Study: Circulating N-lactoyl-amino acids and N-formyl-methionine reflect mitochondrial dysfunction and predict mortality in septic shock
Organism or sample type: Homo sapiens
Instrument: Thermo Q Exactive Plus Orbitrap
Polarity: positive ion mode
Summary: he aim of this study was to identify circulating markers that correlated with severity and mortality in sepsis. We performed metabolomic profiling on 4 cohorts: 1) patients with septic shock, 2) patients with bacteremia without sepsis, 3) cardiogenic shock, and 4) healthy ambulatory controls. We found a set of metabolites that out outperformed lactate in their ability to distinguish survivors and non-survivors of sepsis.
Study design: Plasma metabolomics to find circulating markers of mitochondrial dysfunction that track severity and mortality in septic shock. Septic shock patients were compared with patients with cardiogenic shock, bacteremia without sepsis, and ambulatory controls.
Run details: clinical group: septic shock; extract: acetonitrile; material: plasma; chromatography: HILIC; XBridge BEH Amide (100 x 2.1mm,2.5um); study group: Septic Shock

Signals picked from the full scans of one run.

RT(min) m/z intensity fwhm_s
5.05 158.092 3.2e5 6
5.05 231.134 3.1e5 5
5.05 374.035 2.8e5 9
5.05 227.064 2.5e5 5
5.05 430.161 2.4e5 6
5.05 388.132 1.4e5 9
5.05 501.198 1.4e5 8
5.05 309.036 1.2e5 5
5.05 386.124 1.1e5 9
5.05 547.103 9.7e4 12
5.05 189.087 8.6e4 9
5.05 164.128 8.4e4 8
5.05 87.055 5.1e4 22
5.07 158.067 1.0e6 5
5.07 225.047 8.6e5 15
5.07 395.156 6.0e5 10
5.07 145.097 5.1e5 7
5.07 458.192 5.0e5 8
5.07 520.260 4.8e5 6
5.07 157.097 2.8e5 8
5.07 249.096 2.6e5 13
5.07 528.133 2.2e5 5
5.07 98.060 1.6e5 15
5.07 219.047 1.3e5 10
5.07 219.018 8.9e4 6
5.07 215.060 7.2e4 6
5.09 648.335 4.9e5 5
5.09 643.380 3.8e5 5
5.09 294.155 3.5e5 9
5.09 264.570 3.5e5 7
5.09 418.132 2.9e5 8
5.09 108.048 2.6e5 5
5.09 187.071 2.1e5 6
5.09 567.277 2.0e5 5
5.09 230.113 1.5e5 12
5.09 237.981 1.4e5 6
5.09 177.087 1.3e5 8
5.09 254.066 9.5e4 7
5.09 95.049 7.9e4 9
5.09 71.062 6.7e4 5
5.11 165.055 9.9e5 10
5.11 261.088 8.6e5 6
5.11 174.124 8.4e5 7
5.11 118.123 6.2e5 12
5.11 116.114 2.7e5 10
5.11 216.000 2.6e5 5
5.11 116.088 1.8e5 9
5.11 169.058 1.3e5 6
5.11 303.070 1.2e5 9
5.11 203.139 1.0e5 5
5.11 113.035 1.0e5 8
5.11 156.991 8.6e4 8
5.13 136.076 1.1e6 7
5.13 132.102 8.1e5 12
5.13 239.106 7.4e5 7
5.13 246.091 7.3e5 6
5.13 80.948 5.0e5 13
5.13 221.063 3.7e5 16
5.13 174.957 3.5e5 12
5.13 187.116 3.5e5 13
5.13 145.108 3.3e5 10
5.13 240.095 3.2e5 5
5.13 203.066 3.0e5 14
5.13 197.053 2.9e5 14
5.13 144.982 2.7e5 22
5.13 203.037 2.3e5 8
5.13 139.988 2.2e5 13
5.13 243.095 2.1e5 7
5.13 160.025 2.1e5 9
5.13 202.955 2.0e5 10
5.13 82.945 2.0e5 10
5.13 227.083 1.9e5 16
5.13 138.055 1.8e5 6
5.13 119.049 1.8e5 10
5.13 509.163 1.7e5 5
5.13 201.087 1.7e5 6
5.13 126.055 1.6e5 6
5.13 221.113 1.5e5 5
5.13 305.083 1.4e5 12
5.13 209.086 1.3e5 9
5.13 176.952 1.3e5 10
5.13 203.102 1.2e5 13
5.13 212.041 1.2e5 9
5.13 196.082 1.2e5 9
5.13 203.071 1.2e5 15
5.13 209.056 1.1e5 8
5.13 209.092 1.0e5 15
5.13 253.080 9.9e4 10
5.13 203.093 9.9e4 10
5.13 103.050 9.4e4 22
5.13 208.970 8.9e4 9
5.13 318.059 8.4e4 15
5.13 217.980 7.8e4 10
5.13 178.949 6.6e4 8
5.13 100.039 6.3e4 16
5.13 120.011 6.1e4 16
5.13 133.930 6.0e4 5
5.13 525.121 5.9e4 9
5.13 72.044 5.7e4 21
5.13 225.207 5.3e4 17
